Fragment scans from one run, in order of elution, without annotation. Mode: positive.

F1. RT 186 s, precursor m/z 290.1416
ProductMz;RelativeIntensity
288.193;100
151.107;24
214.129;20
215.137;18
290.141;15
275.130;12
213.128;12
123.110;11
171.140;11
94.024;10
239.092;10
274.213;10
271.185;10
185.098;8
218.859;8
219.072;7
173.096;7
235.168;7
275.099;7
150.121;6
246.158;6
171.068;6

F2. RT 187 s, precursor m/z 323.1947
ProductMz;RelativeIntensity
323.195;100
227.141;18
213.124;14
75.093;12
260.130;9
128.986;8
228.143;7
283.086;7
192.049;5
289.181;5
321.120;5
219.061;5
147.077;5
224.032;4
321.250;4
276.955;4
287.215;4
199.107;4
305.193;4
215.127;3
277.137;3
303.091;3

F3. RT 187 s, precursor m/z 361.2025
ProductMz;RelativeIntensity
163.073;100
163.112;76
359.269;67
137.056;50
297.174;45
220.062;43
342.171;42
299.152;41
85.022;39
173.061;37
255.162;37
318.116;36
283.168;34
325.161;34
139.086;33
181.084;33
217.068;33
151.110;32
122.024;30
358.758;30
237.143;29
285.078;29

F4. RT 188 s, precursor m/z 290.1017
ProductMz;RelativeIntensity
201.052;100
202.056;16
288.197;12
290.104;5
171.042;4
272.094;4
94.026;3
173.056;3
213.124;3
172.043;3
215.149;2
209.120;2

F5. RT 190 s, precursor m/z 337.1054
ProductMz;RelativeIntensity
337.104;100
165.094;5
277.147;3
175.110;3
256.153;2
302.193;2
191.067;2
130.036;2
335.159;2
280.156;1
335.181;1
205.082;1
228.064;1
275.001;1
131.079;1
240.114;1
333.350;1
175.077;1
133.035;1
197.159;1
228.110;1
276.096;1

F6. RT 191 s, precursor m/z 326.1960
ProductMz;RelativeIntensity
326.196;100
183.100;27
267.122;26
85.023;13
165.089;6
268.127;5
184.100;3
144.094;2
166.096;1
269.177;1
119.097;1
105.065;1
167.100;1
324.215;1
310.159;1
264.934;1
227.169;1
324.087;1
121.100;1
217.121;1
221.155;1
187.119;1

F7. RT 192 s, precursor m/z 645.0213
ProductMz;RelativeIntensity
645.015;100
412.279;94
451.363;56
469.362;55
415.324;50
417.331;50
541.190;39
198.973;34
333.144;34
548.036;34
399.324;33
540.068;32
344.188;30
632.787;30
177.007;29
544.289;29
574.335;29
643.045;29
360.981;28
368.900;28
479.084;28
527.802;28

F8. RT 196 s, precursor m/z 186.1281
ProductMz;RelativeIntensity
163.111;100
127.090;27
145.099;26
186.129;17
164.115;16
181.126;16
164.930;12
116.998;11
144.988;10
128.094;9
141.953;8
142.137;8
114.949;7
121.066;7
176.077;7
79.009;6
117.971;6
145.951;6
128.939;6
150.998;6

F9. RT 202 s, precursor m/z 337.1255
ProductMz;RelativeIntensity
279.171;100
139.070;91
195.019;88
79.049;85
93.065;82
322.967;76
145.095;74
335.179;71
236.963;68
334.103;68
135.109;65
313.192;65
148.949;59
257.883;59
276.893;59
291.191;59
312.058;56
331.211;56
177.129;53
150.139;50
186.098;50
121.057;47

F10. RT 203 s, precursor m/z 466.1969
ProductMz;RelativeIntensity
466.196;100
291.123;53
292.129;19
297.122;12
362.096;12
430.182;11
313.116;11
388.179;11
405.280;10
294.173;9
424.073;9
406.183;9
409.276;9
430.310;9
450.181;8
452.237;8
326.121;8
269.228;7
274.148;7
429.194;7
210.121;7
217.017;7

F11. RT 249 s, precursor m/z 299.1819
ProductMz;RelativeIntensity
299.181;100
177.968;11
153.113;10
239.082;8
150.093;7
190.986;6
283.172;5
292.918;5

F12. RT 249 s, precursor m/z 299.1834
ProductMz;RelativeIntensity
299.182;100
285.033;9
254.109;7
214.052;7
274.898;6
297.160;5

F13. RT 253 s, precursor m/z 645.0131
ProductMz;RelativeIntensity
453.837;100
583.433;94
203.061;76
180.997;68
412.856;68
512.998;65
540.951;62
584.992;62
585.107;62
518.820;59
534.198;59
563.018;59
526.775;56
471.875;53
442.804;50
585.833;50
326.795;47
359.034;47
369.037;47
548.872;47
587.115;47

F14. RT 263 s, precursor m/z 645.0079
ProductMz;RelativeIntensity
645.001;100
564.797;59
624.364;51
642.113;51
547.381;49
197.831;44
643.150;44
346.965;39
461.096;37
500.689;32
554.849;31
555.055;29
557.767;29
440.662;27
444.993;27
479.850;27
522.805;27

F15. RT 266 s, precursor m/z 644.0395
ProductMz;RelativeIntensity
313.960;100
478.745;100
284.061;96
577.863;92
543.921;88
612.839;83
114.954;71
273.183;71
401.179;71
437.154;71
443.289;71
561.115;67

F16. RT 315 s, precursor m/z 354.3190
ProductMz;RelativeIntensity
331.302;100
332.300;25
313.291;22
314.304;17
111.059;16
147.081;15
131.087;14
295.285;14
293.911;11
129.071;9
149.079;9
254.992;9
335.286;9
303.266;8
252.277;8
226.962;7
296.279;7
308.131;7
132.082;7
334.318;6
216.184;6
333.308;6

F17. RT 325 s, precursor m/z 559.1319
ProductMz;RelativeIntensity
559.131;100
373.100;7
357.061;4
374.097;3
223.059;2
371.107;2
225.040;2
299.063;2
555.386;2
372.093;2
376.082;2
361.037;2
225.061;2
548.219;2
301.059;1
281.029;1
203.049;1
300.067;1
358.072;1
372.128;1
287.007;1
356.070;1

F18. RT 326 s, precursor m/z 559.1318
ProductMz;RelativeIntensity
559.131;100
373.097;10
299.060;6
357.066;6
223.061;6
227.040;4
337.108;4
372.103;3
225.048;3
355.076;3
358.075;3
557.300;3
356.056;3
137.091;3
300.075;3
374.103;2
431.079;2
515.716;2
282.050;2
528.945;2
207.031;2
302.031;2

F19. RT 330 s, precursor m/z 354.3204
ProductMz;RelativeIntensity
331.303;100
354.319;30
313.287;17
314.298;15
77.000;13
332.313;11
333.296;10
135.078;10
275.239;9
258.092;9
145.100;8
107.046;8
147.081;7
252.272;7
156.128;7
75.020;7
182.190;7
103.071;6
183.170;6
287.121;6
85.095;6
173.077;6

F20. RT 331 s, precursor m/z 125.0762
ProductMz;RelativeIntensity
125.078;100
84.037;26
101.943;21
122.912;21
117.960;16

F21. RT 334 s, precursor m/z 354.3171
ProductMz;RelativeIntensity
331.301;100
354.319;51
313.295;43
332.304;39
314.293;20
333.311;16
295.282;15
77.001;13
129.068;11
145.100;11
331.256;10
187.150;9
279.909;9
176.986;9
187.171;9
95.011;8
245.220;8
75.022;7
209.085;7
121.065;7
338.341;7
127.086;7

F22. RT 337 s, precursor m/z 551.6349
ProductMz;RelativeIntensity
551.630;100
337.098;19
256.071;14
210.079;14
159.088;13
173.082;13
216.830;13
179.138;12
549.052;12
130.056;12
376.008;12
376.963;11
438.074;11
384.726;10
469.900;10
474.044;10

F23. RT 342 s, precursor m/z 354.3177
ProductMz;RelativeIntensity
354.316;100
331.304;77
313.290;24
332.305;21
76.995;16
85.041;11
75.018;10
93.031;8
111.058;8
147.080;8
117.067;7
131.084;7
314.314;7
99.058;6
314.285;6
351.322;6
313.348;6
352.339;6
95.005;5
252.267;5
285.093;5
79.013;5

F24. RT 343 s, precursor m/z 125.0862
ProductMz;RelativeIntensity
125.084;100
115.957;75
116.969;26

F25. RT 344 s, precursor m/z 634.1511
ProductMz;RelativeIntensity
634.149;100
448.116;17
374.092;16
357.068;16
373.099;12
355.072;10
358.062;9
299.084;8
371.103;7
285.016;6
359.059;6
300.060;6
270.989;5
301.057;5
356.069;5
375.098;5
206.039;5
266.962;5
226.058;5
449.113;5
297.086;4
209.023;4

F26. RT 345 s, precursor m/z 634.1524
ProductMz;RelativeIntensity
634.150;100
373.100;19
371.100;17
356.076;15
225.065;14
372.111;14
355.070;14
225.037;13
223.062;11
360.019;11
448.116;10
299.072;10
252.964;9
358.078;9
359.047;9
80.939;8
302.043;8
433.095;8
632.408;8
361.120;7
375.086;7
485.952;7

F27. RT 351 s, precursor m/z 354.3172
ProductMz;RelativeIntensity
331.301;100
354.320;87
313.284;42
332.302;28
117.071;14
75.016;13
77.000;13
315.307;11
95.011;10
271.249;9
127.087;9
227.219;9
85.097;8
111.113;7
214.963;7
333.297;7
310.340;7
131.085;6
132.093;6
290.257;6
122.066;6
129.064;6

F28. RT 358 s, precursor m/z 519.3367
ProductMz;RelativeIntensity
347.178;100
459.299;85
403.245;58
460.311;27
481.280;25
291.113;23
235.050;21
404.253;20
348.175;16
308.839;11
515.415;8
349.184;7
351.021;7
511.552;6
461.301;6
516.378;6
164.055;5
181.076;5
407.298;5
459.725;5
231.922;4
261.132;4

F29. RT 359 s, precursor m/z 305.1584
ProductMz;RelativeIntensity
305.156;100
280.900;25
252.906;12
262.891;10
282.899;9
249.060;7
191.891;7
232.882;6
162.904;6
236.884;6
218.887;6
281.899;6
298.900;6
192.900;5
264.822;5
233.172;5
209.886;4
284.901;4
264.878;4

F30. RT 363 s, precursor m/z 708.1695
ProductMz;RelativeIntensity
708.167;100
355.063;12
356.065;11
359.070;11
372.093;9
447.123;9
432.095;8
371.109;8
375.088;8
431.084;8
287.023;7
358.064;7
225.069;7
373.104;7
374.091;7
281.055;7
184.073;6
357.061;6
448.113;6
223.063;6
342.885;5
300.062;5

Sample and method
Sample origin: Homo sapiens
Mass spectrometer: maXis
This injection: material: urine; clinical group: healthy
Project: DrugMetabolism
MassIVE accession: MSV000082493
